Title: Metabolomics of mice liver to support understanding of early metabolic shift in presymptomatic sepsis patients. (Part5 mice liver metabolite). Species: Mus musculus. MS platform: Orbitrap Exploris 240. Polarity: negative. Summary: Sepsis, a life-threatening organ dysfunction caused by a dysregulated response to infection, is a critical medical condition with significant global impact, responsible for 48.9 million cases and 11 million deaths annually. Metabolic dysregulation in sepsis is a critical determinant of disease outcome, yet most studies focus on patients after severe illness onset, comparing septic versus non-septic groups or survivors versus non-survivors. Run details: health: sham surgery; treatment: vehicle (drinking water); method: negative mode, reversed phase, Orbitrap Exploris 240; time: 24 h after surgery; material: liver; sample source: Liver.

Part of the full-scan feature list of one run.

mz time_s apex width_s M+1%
228.897 684 3.8e4 11 -
403.849 684 3.3e4 5 -
369.878 684 3.3e4 9 -
518.831 685 4.0e4 55 -
464.164 685 3.9e4 30 -
398.887 685 3.5e4 7 -
466.795 685 3.5e4 5 -
325.907 685 3.4e4 50 -
261.881 686 3.5e4 10 -
312.837 686 5.7e4 7 -
657.717 686 4.9e4 11 -
248.922 686 3.8e4 28 -
284.878 686 3.7e4 9 -
147.942 687 4.1e4 20 -
321.872 687 3.5e4 13 -
297.925 688 4.4e4 201 -
611.718 688 4.2e4 73 -
327.906 688 3.5e4 9 -
276.896 688 3.4e4 5 -
624.707 688 3.4e4 8 -
230.905 688 3.3e4 10 -
480.811 688 5.1e4 70 -
290.890 688 3.7e4 14 -
544.819 688 3.7e4 57 -
591.763 688 3.5e4 8 -
149.004 689 4.8e4 70 -
157.863 689 3.4e4 11 -
102.934 689 7.2e4 6 -
158.939 689 4.5e4 42 -
178.960 689 3.8e4 13 -
860.679 689 3.6e4 7 -
145.924 689 3.5e4 8 -
292.883 689 3.4e4 10 -
404.954 689 3.3e4 13 -
114.949 691 3.5e4 30 -
206.855 691 5.4e4 35 -
159.887 691 3.6e4 38 -
124.891 692 5.7e4 30 -
212.921 692 5.5e4 6 -
350.858 692 4.8e4 28 -
519.778 692 4.4e4 29 -
597.790 692 4.2e4 28 -
319.890 692 3.9e4 5 -
418.846 692 3.9e4 5 -
231.871 692 3.4e4 12 -
672.780 693 4.5e4 40 -
84.991 693 3.3e4 7 -
417.849 693 3.3e4 20 -
271.228 693 6.2e4 5 -
172.894 693 4.7e4 96 -
489.826 693 4.4e4 61 -
468.816 693 3.8e4 24 -
219.951 694 1.3e5 10 -
102.934 694 7.4e4 7 -
164.836 694 5.0e4 103 -
372.900 694 4.4e4 11 -
357.922 694 4.4e4 40 -
573.789 695 5.0e4 110 -
654.806 695 4.8e4 40 -
294.880 695 4.2e4 131 -
187.097 695 3.6e4 20 -
463.890 695 3.6e4 13 -
426.829 695 4.4e4 49 -
324.846 695 3.7e4 5 -
488.779 695 3.6e4 4 -
679.705 695 3.6e4 7 -
156.895 697 4.4e4 63 -
624.707 697 4.1e4 24 -
325.907 697 4.1e4 5 -
474.781 697 3.8e4 9 -
582.881 697 3.8e4 38 -
223.901 697 1.1e5 7 -
101.981 697 4.0e4 9 -
141.936 697 3.7e4 13 -
579.811 697 3.5e4 6 -
181.907 697 3.4e4 11 -
186.934 698 4.6e4 118 -
594.838 698 3.9e4 9 -
228.897 698 3.7e4 13 -
256.868 699 3.5e4 12 -
176.949 699 3.4e4 5 -
257.920 699 4.0e4 56 -
885.551 699 3.4e4 11 -
418.846 699 3.3e4 5 -
598.854 700 4.2e4 38 -
339.233 700 4.2e4 5 -
271.874 701 4.2e4 75 -
538.801 702 3.7e4 13 -
171.947 703 4.1e4 14 -
308.864 703 4.1e4 12 -
384.874 703 4.0e4 31 -
417.848 703 3.9e4 4 -
130.984 703 3.6e4 9 -
330.827 703 3.3e4 7 -
556.720 704 4.5e4 44 -
407.879 704 3.3e4 13 -
219.951 705 1.3e5 11 -
672.027 705 3.8e4 3 -
178.904 705 3.7e4 50 -
680.058 705 1.1e5 5 47
102.934 705 9.2e4 10 -
670.029 705 5.6e4 5 -
500.785 705 3.3e4 7 -
320.833 707 3.3e4 11 -
131.944 707 3.6e4 11 -
482.811 707 3.5e4 17 -
244.884 707 3.3e4 9 -
175.962 708 6.2e4 38 -
251.915 708 4.4e4 45 -
256.867 708 3.9e4 7 -
418.846 708 3.6e4 18 -
527.808 708 3.4e4 14 -
343.893 708 3.4e4 5 -
102.934 709 7.3e4 9 -
349.903 709 4.4e4 48 -
372.901 709 3.7e4 9 -
654.721 709 3.5e4 7 -
541.824 710 4.1e4 20 -
163.897 711 1.2e5 11 -
142.929 711 3.3e4 9 -
624.755 711 3.8e4 7 -
278.890 712 5.3e4 161 -
778.711 712 4.7e4 26 -
474.781 712 4.4e4 51 -
184.890 712 4.1e4 40 -
690.750 712 3.4e4 3 -
219.951 713 1.2e5 5 -
451.808 713 4.9e4 86 -
417.849 713 4.0e4 19 -
233.890 713 3.7e4 6 -
210.867 713 4.8e4 92 -
355.849 713 3.8e4 29 -
576.863 714 4.3e4 95 -
288.936 714 3.8e4 42 -
462.878 715 6.5e4 12 -
754.740 715 5.7e4 107 -
199.887 715 4.7e4 23 -
744.785 715 3.4e4 5 -
481.793 715 3.3e4 14 -
748.723 715 3.6e4 6 -
327.831 716 4.3e4 37 -
177.952 716 3.3e4 55 -
452.923 717 3.7e4 41 -
266.896 717 3.6e4 28 -
318.798 717 3.8e4 15 -
209.919 718 4.5e4 6 -
147.942 718 3.6e4 25 -
219.951 719 9.7e4 3 -
214.880 719 3.8e4 6 -
518.831 720 4.7e4 25 -
372.901 720 4.0e4 14 -
324.908 720 3.6e4 11 -
325.907 720 3.4e4 29 -
358.841 720 3.9e4 9 -
99.926 721 2.0e5 3 -
200.859 721 1.1e5 3 -
241.914 721 1.1e5 3 -
235.827 721 5.1e4 7 -
260.917 721 4.4e4 72 -
271.874 721 4.2e4 43 -
142.929 721 3.9e4 9 -
114.949 721 3.8e4 11 -
189.940 721 3.6e4 6 -
550.799 722 4.0e4 32 -
356.130 722 6.3e4 3 -
597.789 722 3.7e4 12 -
208.977 722 3.7e4 11 -
690.749 722 3.3e4 10 -
538.801 723 3.7e4 12 -
170.833 723 3.6e4 35 -
612.747 723 3.5e4 9 -
187.097 723 3.5e4 16 -
450.842 723 3.3e4 7 -
256.868 725 4.2e4 86 -
463.891 725 4.2e4 29 -
333.864 725 3.4e4 15 -
228.897 726 3.5e4 17 -
468.816 726 3.3e4 24 -
556.719 727 3.6e4 11 -
154.974 727 3.4e4 16 -
553.876 728 3.7e4 48 -
223.901 728 1.6e5 32 -
102.934 728 7.3e4 13 -
224.909 728 4.1e4 39 -
155.897 729 3.9e4 32 -
178.904 730 3.4e4 12 -
672.780 730 5.1e4 32 -
141.936 731 4.8e4 39 -
147.939 731 3.3e4 18 -
219.951 732 1.5e5 25 -
171.947 732 5.2e4 20 -
201.867 732 3.5e4 6 -
350.858 732 3.5e4 15 -
223.902 732 1.5e5 21 -
616.769 732 3.6e4 5 -
667.704 733 3.3e4 9 -
619.767 734 4.9e4 72 -
203.074 734 3.4e4 11 -
327.906 734 3.4e4 10 -
294.880 734 4.2e4 60 -
